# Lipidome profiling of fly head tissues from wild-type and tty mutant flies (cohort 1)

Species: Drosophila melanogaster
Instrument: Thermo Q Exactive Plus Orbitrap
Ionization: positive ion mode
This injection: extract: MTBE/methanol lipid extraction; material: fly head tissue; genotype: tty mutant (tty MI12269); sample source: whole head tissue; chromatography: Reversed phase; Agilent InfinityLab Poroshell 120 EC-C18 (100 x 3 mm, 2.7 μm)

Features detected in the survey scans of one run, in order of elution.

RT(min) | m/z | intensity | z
9.25 | 502.281 | 1.1e5 | -
9.25 | 347.220 | 1.1e5 | 1
9.26 | 358.368 | 1.4e5 | 1
9.26 | 460.282 | 1.4e5 | 1
9.26 | 350.305 | 9.2e4 | -
9.26 | 621.274 | 8.0e4 | -
9.26 | 999.542 | 7.2e4 | 1
9.26 | 397.290 | 4.9e4 | -
9.27 | 306.264 | 3.8e5 | -
9.27 | 368.316 | 2.7e5 | 1
9.27 | 977.560 | 1.7e5 | 1
9.27 | 311.219 | 1.2e5 | 1
9.27 | 621.333 | 1.1e5 | -
9.27 | 330.300 | 9.9e4 | -
9.27 | 339.250 | 7.6e4 | -
9.27 | 544.384 | 6.5e4 | -
9.27 | 362.326 | 5.0e4 | -
9.27 | 663.455 | 4.7e4 | 2
9.27 | 845.478 | 4.7e4 | -
9.28 | 455.421 | 7.3e4 | -
9.28 | 469.437 | 4.7e4 | -
9.29 | 497.434 | 1.2e5 | -
9.29 | 311.179 | 2.8e5 | -
9.29 | 340.248 | 7.2e4 | -
9.29 | 307.267 | 6.8e4 | -
9.29 | 512.454 | 6.7e4 | -
9.29 | 327.253 | 5.5e4 | -
9.30 | 367.189 | 1.5e5 | -
9.30 | 370.295 | 1.3e5 | -
9.30 | 523.260 | 9.9e4 | -
9.30 | 376.342 | 6.9e4 | -
9.32 | 323.294 | 7.0e4 | -
9.32 | 390.298 | 4.6e4 | -
9.33 | 466.293 | 4.9e5 | 1
9.33 | 525.466 | 1.2e5 | 1
9.33 | 397.201 | 1.0e5 | -
9.33 | 844.474 | 9.2e4 | -
9.33 | 433.216 | 7.5e4 | -
9.33 | 822.493 | 7.1e4 | -
9.33 | 312.183 | 7.0e4 | -
9.34 | 511.450 | 2.1e5 | -
9.34 | 641.442 | 6.2e4 | -
9.34 | 342.308 | 5.2e4 | -
9.34 | 402.321 | 5.1e4 | -
9.34 | 506.254 | 4.6e4 | -
9.35 | 574.454 | 6.0e4 | 1
9.35 | 488.274 | 5.9e4 | -
9.36 | 425.367 | 4.6e4 | -
9.37 | 399.358 | 1.2e5 | -
9.37 | 387.310 | 7.2e4 | 1
9.37 | 307.190 | 4.7e4 | -
9.38 | 509.331 | 5.0e4 | -
9.39 | 314.342 | 5.2e4 | -
9.40 | 614.484 | 8.9e4 | 1
9.40 | 668.311 | 8.9e4 | 1
9.40 | 338.232 | 6.3e4 | -
9.41 | 376.318 | 4.2e5 | -
9.41 | 424.363 | 2.0e5 | -
9.41 | 399.394 | 1.8e5 | 1
9.41 | 455.457 | 1.1e5 | -
9.41 | 338.333 | 8.0e4 | -
9.42 | 331.224 | 5.8e4 | -
9.43 | 619.429 | 5.0e4 | -
9.44 | 441.442 | 1.6e5 | 1
9.44 | 570.458 | 1.4e5 | 1
9.44 | 414.358 | 1.2e5 | -
9.44 | 601.335 | 1.1e5 | -
9.44 | 740.441 | 5.4e4 | -
9.44 | 392.293 | 4.7e4 | -
9.45 | 355.190 | 1.2e5 | -
9.45 | 656.348 | 1.2e5 | 1
9.45 | 415.389 | 8.6e4 | 1
9.45 | 307.224 | 7.9e4 | -
9.46 | 377.321 | 1.1e5 | -
9.46 | 457.436 | 6.4e4 | -
9.47 | 326.269 | 3.8e5 | 1
9.47 | 319.299 | 1.8e5 | -
9.47 | 354.337 | 1.3e5 | -
9.47 | 392.313 | 1.3e5 | -
9.47 | 353.264 | 7.2e4 | -
9.47 | 471.452 | 5.5e4 | -
9.48 | 475.297 | 2.1e5 | -
9.48 | 380.337 | 2.1e5 | -
9.48 | 583.324 | 1.3e5 | -
9.48 | 372.217 | 1.0e5 | -
9.48 | 384.347 | 6.7e4 | -
9.48 | 341.305 | 1.7e5 | -
9.49 | 347.220 | 7.3e4 | -
9.49 | 597.416 | 5.4e4 | 2
9.50 | 386.363 | 4.8e5 | 1
9.50 | 492.324 | 1.6e5 | -
9.50 | 408.345 | 1.3e5 | -
9.50 | 931.579 | 8.0e4 | 1
9.50 | 476.300 | 7.4e4 | -
9.50 | 363.310 | 7.1e4 | 1
9.51 | 526.431 | 2.2e5 | 1
9.52 | 534.364 | 2.1e5 | 1
9.52 | 313.159 | 1.5e5 | 1
9.52 | 539.319 | 1.5e5 | 1
9.52 | 412.379 | 5.9e4 | -
9.52 | 576.418 | 5.7e4 | -
9.52 | 381.341 | 5.5e4 | -
9.53 | 344.316 | 1.1e5 | 1
9.53 | 430.389 | 8.5e4 | -
9.53 | 493.327 | 5.8e4 | -
9.53 | 473.468 | 5.4e4 | -
9.53 | 534.296 | 5.1e4 | -
9.53 | 726.426 | 4.9e4 | -
9.53 | 355.284 | 4.6e4 | -
9.54 | 498.257 | 3.9e5 | -
9.54 | 398.233 | 3.1e5 | -
9.54 | 372.208 | 1.0e5 | -
9.54 | 394.184 | 6.5e4 | -
9.54 | 476.335 | 6.0e4 | -
9.54 | 337.214 | 5.7e4 | -
9.55 | 436.282 | 2.9e5 | 1
9.55 | 492.249 | 2.6e5 | 1
9.55 | 313.274 | 3.5e5 | 1
9.56 | 354.178 | 2.6e5 | -
9.56 | 391.130 | 1.1e5 | -
9.56 | 499.260 | 8.6e4 | -
9.57 | 907.578 | 4.9e5 | 1
9.57 | 929.561 | 2.0e5 | 1
9.57 | 384.217 | 5.6e4 | -
9.57 | 555.413 | 4.6e4 | -
9.58 | 393.181 | 2.2e5 | -
9.58 | 316.285 | 1.4e5 | -
9.58 | 440.280 | 1.2e5 | 1
9.58 | 457.301 | 9.8e4 | -
9.58 | 552.261 | 6.2e4 | -
9.58 | 510.400 | 4.8e4 | -
9.58 | 307.263 | 4.6e4 | -
9.59 | 526.314 | 2.6e5 | 1
9.59 | 951.542 | 9.5e4 | 1
9.59 | 399.236 | 8.8e4 | -
9.59 | 304.321 | 7.9e4 | -
9.59 | 632.392 | 5.4e4 | -
9.59 | 341.266 | 4.9e4 | -
9.60 | 575.403 | 5.7e4 | -
9.61 | 336.311 | 4.3e5 | 1
9.61 | 384.278 | 9.4e4 | -
9.61 | 567.355 | 5.3e4 | -
9.61 | 319.284 | 3.4e5 | -
9.61 | 528.393 | 3.1e5 | -
9.61 | 482.405 | 2.7e5 | -
9.61 | 338.269 | 1.4e5 | -
9.61 | 371.101 | 1.2e5 | -
9.64 | 597.333 | 1.2e5 | -
9.64 | 406.389 | 7.9e4 | -
9.64 | 550.375 | 4.9e4 | -
9.65 | 454.445 | 1.3e5 | 1
9.65 | 505.267 | 7.4e4 | 1
9.65 | 428.304 | 7.2e4 | -
9.65 | 483.408 | 7.2e4 | -
9.66 | 325.235 | 2.7e5 | 1
9.66 | 464.358 | 2.1e5 | 1
9.66 | 385.154 | 9.8e4 | 1
9.66 | 460.313 | 5.9e4 | -
9.66 | 524.452 | 5.6e4 | -
9.66 | 583.234 | 5.5e4 | -
9.66 | 420.405 | 4.7e4 | -
9.67 | 363.172 | 3.0e5 | 1
9.67 | 320.279 | 8.0e4 | -
9.67 | 306.300 | 7.8e4 | -
9.68 | 303.253 | 3.6e5 | 1
9.68 | 440.429 | 1.8e5 | 1
9.68 | 397.379 | 1.8e5 | 1
9.68 | 423.431 | 1.8e5 | 1
9.68 | 348.347 | 7.9e4 | -
9.68 | 436.261 | 7.8e4 | 1
9.68 | 320.287 | 6.4e4 | -
9.68 | 480.425 | 5.0e4 | -
9.68 | 604.409 | 4.6e4 | -
9.68 | 453.442 | 4.8e5 | -
9.68 | 374.303 | 3.2e5 | -
9.68 | 408.230 | 1.4e5 | -
9.68 | 425.410 | 7.2e4 | -
9.69 | 465.296 | 2.4e5 | -
9.69 | 327.174 | 1.7e5 | 1
9.69 | 331.321 | 5.3e4 | -
9.70 | 354.328 | 7.6e4 | -
9.70 | 448.193 | 5.2e4 | -
9.71 | 333.243 | 6.1e4 | -
9.72 | 438.379 | 3.1e5 | 1
9.72 | 510.356 | 2.4e5 | 1
9.72 | 353.269 | 2.2e5 | 1
9.72 | 375.305 | 1.2e5 | 1
9.72 | 343.211 | 8.1e4 | 1
9.73 | 516.357 | 1.4e5 | 1
9.73 | 955.576 | 1.2e5 | 1
9.73 | 472.331 | 1.2e5 | 1
9.73 | 321.326 | 5.0e4 | -
9.73 | 977.558 | 4.7e4 | 1
9.74 | 933.594 | 3.1e5 | -
9.74 | 320.316 | 8.7e4 | 1
9.74 | 459.310 | 1.9e5 | -
9.74 | 624.352 | 5.4e4 | -
9.74 | 436.400 | 5.0e4 | -
9.74 | 321.206 | 4.8e4 | -
9.75 | 335.294 | 1.2e5 | -
9.75 | 560.383 | 1.1e5 | -
9.75 | 392.373 | 9.0e4 | -
9.75 | 374.248 | 6.3e4 | -
9.75 | 1025.556 | 5.0e4 | -
9.75 | 491.292 | 4.7e4 | -
9.76 | 339.289 | 2.4e5 | 1
9.76 | 353.130 | 2.0e5 | -
9.76 | 370.295 | 1.8e5 | -
9.76 | 934.597 | 1.5e5 | -
9.76 | 519.268 | 8.9e4 | -
9.76 | 509.335 | 8.5e4 | -
9.76 | 639.321 | 8.4e4 | 1
9.77 | 375.250 | 1.3e5 | -
9.77 | 578.276 | 5.2e4 | -
9.77 | 346.180 | 5.1e4 | -
9.77 | 581.429 | 5.1e4 | -
9.78 | 981.592 | 2.3e5 | 1
9.79 | 332.201 | 9.5e4 | 1
9.79 | 402.279 | 5.1e4 | -
9.79 | 388.263 | 4.7e4 | -
9.80 | 623.349 | 1.5e5 | -
9.80 | 961.616 | 9.8e4 | 1
9.80 | 486.346 | 5.7e4 | -
9.80 | 462.298 | 1.9e5 | 1
9.80 | 525.276 | 1.2e5 | -
9.80 | 1003.574 | 1.2e5 | 1
9.80 | 359.222 | 8.0e4 | -
9.80 | 650.439 | 6.2e4 | -
9.80 | 628.499 | 5.3e4 | 1
9.80 | 339.326 | 5.3e4 | -
9.81 | 518.264 | 3.1e5 | -
9.81 | 338.159 | 2.3e5 | 1
9.81 | 354.133 | 6.4e4 | -
9.82 | 468.309 | 5.0e5 | 1
9.82 | 584.473 | 7.5e4 | 1
9.82 | 377.326 | 5.4e4 | -
9.83 | 394.353 | 2.4e5 | 1
9.83 | 352.285 | 6.4e4 | -
9.84 | 379.238 | 1.4e5 | -
9.84 | 312.262 | 6.6e4 | -
9.84 | 305.259 | 5.4e4 | -
9.86 | 524.272 | 4.7e5 | -
9.86 | 310.217 | 6.1e4 | -
9.86 | 367.224 | 4.8e4 | -
9.87 | 417.332 | 1.9e5 | 1
9.87 | 314.269 | 1.0e5 | -
9.87 | 352.254 | 9.2e4 | -
9.87 | 324.290 | 8.5e4 | -
9.87 | 609.250 | 6.5e4 | 1
9.88 | 348.196 | 5.4e4 | 1
9.89 | 311.258 | 2.7e5 | -
9.89 | 330.272 | 1.4e5 | -
9.89 | 454.278 | 1.1e5 | -
9.89 | 533.416 | 7.4e4 | -
9.90 | 346.295 | 2.3e5 | 1
9.90 | 715.312 | 5.9e4 | -
9.91 | 519.400 | 1.1e5 | -
9.91 | 554.176 | 1.1e5 | 1
9.91 | 477.354 | 8.7e4 | -
9.92 | 351.251 | 3.6e5 | -
9.92 | 432.296 | 4.9e4 | -
9.93 | 303.232 | 6.0e4 | -
9.93 | 338.342 | 1.9e5 | -
9.94 | 420.332 | 1.7e5 | 1
9.94 | 355.070 | 1.1e5 | 1
9.94 | 356.352 | 1.0e5 | -
9.94 | 504.368 | 5.1e4 | -
9.95 | 394.337 | 7.3e4 | -
9.95 | 546.416 | 5.7e4 | 1
9.96 | 315.232 | 1.8e5 | 1
9.96 | 374.363 | 1.1e5 | 1
9.96 | 540.447 | 9.4e4 | -
9.96 | 416.410 | 7.4e4 | -
9.97 | 371.352 | 3.2e5 | 1
9.97 | 309.240 | 1.2e5 | 1
9.97 | 317.269 | 8.7e4 | -
9.97 | 490.290 | 6.9e4 | -
9.98 | 608.393 | 6.8e4 | 1
9.98 | 373.368 | 4.6e4 | -
9.99 | 339.251 | 7.8e4 | 1
10.00 | 354.345 | 1.4e5 | 1
10.00 | 440.314 | 9.8e4 | 1
10.00 | 388.379 | 4.7e4 | -
10.00 | 393.334 | 2.9e5 | -
10.00 | 333.300 | 9.6e4 | 1
10.00 | 337.346 | 6.2e4 | -
10.01 | 395.350 | 6.6e4 | -
10.02 | 350.327 | 1.4e5 | -
10.04 | 359.273 | 6.6e4 | -
10.05 | 489.336 | 1.9e5 | 1
10.05 | 511.318 | 1.3e5 | -
10.06 | 386.363 | 1.8e5 | -
10.06 | 412.295 | 1.5e5 | 1
10.06 | 539.352 | 8.2e4 | -
10.06 | 477.418 | 4.6e4 | -
10.07 | 435.371 | 6.9e4 | -
10.07 | 454.389 | 6.0e4 | -
10.08 | 391.317 | 2.5e5 | -
10.08 | 686.358 | 9.9e4 | -
10.08 | 414.292 | 4.9e4 | -
10.09 | 369.336 | 2.3e5 | 1
10.09 | 392.310 | 1.9e5 | -
10.09 | 435.232 | 5.9e4 | -
10.09 | 378.206 | 4.6e4 | -
10.11 | 364.357 | 5.4e4 | -
10.12 | 351.326 | 2.1e5 | 1
10.12 | 328.285 | 1.1e5 | -
10.12 | 670.326 | 8.5e4 | -
10.12 | 329.190 | 6.3e4 | -
10.12 | 387.366 | 4.6e4 | -
10.13 | 337.274 | 1.4e5 | -
10.14 | 496.421 | 1.3e5 | -
10.14 | 634.408 | 4.7e4 | -
10.15 | 356.287 | 1.1e5 | -
10.15 | 340.285 | 8.8e4 | 1
10.15 | 313.159 | 8.2e4 | 1
10.15 | 370.368 | 5.4e4 | -
10.16 | 696.378 | 1.9e5 | -
10.16 | 330.198 | 8.3e4 | -
10.16 | 741.290 | 6.1e4 | -
10.17 | 349.235 | 2.9e5 | 1
10.17 | 452.394 | 1.6e5 | -
10.17 | 525.158 | 7.5e4 | -
10.17 | 414.394 | 6.5e4 | -
10.17 | 658.343 | 6.1e4 | -
10.17 | 322.271 | 5.8e4 | -
10.17 | 332.209 | 5.5e4 | -
10.18 | 300.290 | 2.0e5 | -
10.18 | 353.187 | 1.8e5 | 1
10.18 | 318.300 | 1.2e5 | 1
10.18 | 744.264 | 1.0e5 | 1
10.18 | 770.452 | 5.4e4 | 1
10.18 | 667.274 | 4.6e4 | -
10.19 | 972.481 | 4.4e5 | 2
10.19 | 315.253 | 1.9e5 | -
10.19 | 973.986 | 1.7e5 | -
10.19 | 369.161 | 1.4e5 | -
10.19 | 977.436 | 1.3e5 | 2
10.19 | 331.205 | 1.0e5 | -
10.19 | 670.824 | 6.9e4 | 1
10.19 | 736.410 | 4.8e4 | 1
10.19 | 974.958 | 1.2e5 | 2
10.19 | 645.819 | 7.2e4 | 2
10.19 | 332.279 | 6.3e4 | -
10.19 | 375.305 | 4.9e4 | -
10.20 | 697.363 | 4.0e5 | 1
10.20 | 752.441 | 5.3e4 | 1
10.21 | 355.284 | 4.5e5 | -
10.21 | 657.340 | 4.4e5 | -
10.21 | 377.266 | 3.5e5 | -
10.21 | 852.354 | 2.7e5 | -
10.21 | 676.264 | 2.5e5 | -
10.21 | 659.788 | 2.4e5 | 1
10.21 | 695.358 | 1.3e5 | 1
10.21 | 697.382 | 8.5e4 | -
10.21 | 515.457 | 6.0e4 | -
10.22 | 537.333 | 2.1e5 | 1
10.22 | 581.230 | 7.2e4 | 1
10.22 | 671.327 | 6.0e4 | -
10.22 | 685.372 | 6.0e4 | -
10.22 | 453.398 | 5.4e4 | -
10.22 | 388.305 | 5.4e4 | -
10.22 | 670.353 | 5.1e4 | -
10.23 | 717.246 | 5.8e4 | 1
10.24 | 853.357 | 1.4e5 | 1
10.24 | 301.293 | 9.1e4 | -
10.24 | 383.352 | 5.4e4 | -
10.25 | 372.311 | 4.3e5 | 1
10.25 | 562.374 | 6.8e4 | -
10.25 | 515.351 | 3.5e5 | 1
10.25 | 309.276 | 2.8e5 | 1
10.25 | 385.288 | 1.1e5 | -
10.25 | 335.222 | 1.0e5 | -
10.25 | 304.321 | 1.0e5 | -
10.25 | 378.269 | 9.7e4 | -
10.25 | 581.243 | 8.3e4 | -
10.27 | 427.389 | 5.0e4 | -
10.28 | 376.342 | 1.3e5 | -
10.28 | 400.378 | 5.3e4 | -
10.29 | 429.336 | 2.2e5 | -
10.31 | 355.340 | 1.9e5 | -
10.31 | 546.353 | 1.5e5 | -
10.31 | 441.441 | 1.5e5 | -
10.31 | 892.561 | 6.4e4 | 1
10.31 | 442.389 | 6.0e4 | 1
10.31 | 376.318 | 1.8e5 | -
10.31 | 506.476 | 8.4e4 | -
10.31 | 399.394 | 8.4e4 | 1
10.31 | 430.340 | 8.1e4 | -
10.34 | 336.326 | 3.2e5 | 1
10.34 | 455.457 | 9.9e4 | -
10.34 | 375.310 | 6.0e4 | -
10.35 | 669.331 | 7.8e4 | 1
10.36 | 505.473 | 2.5e5 | -
10.36 | 408.368 | 1.5e5 | 1
10.37 | 330.300 | 9.7e4 | -
10.37 | 310.274 | 6.5e4 | -
10.38 | 354.300 | 5.0e4 | -
10.39 | 380.352 | 6.9e4 | -
10.40 | 443.352 | 6.9e4 | 1
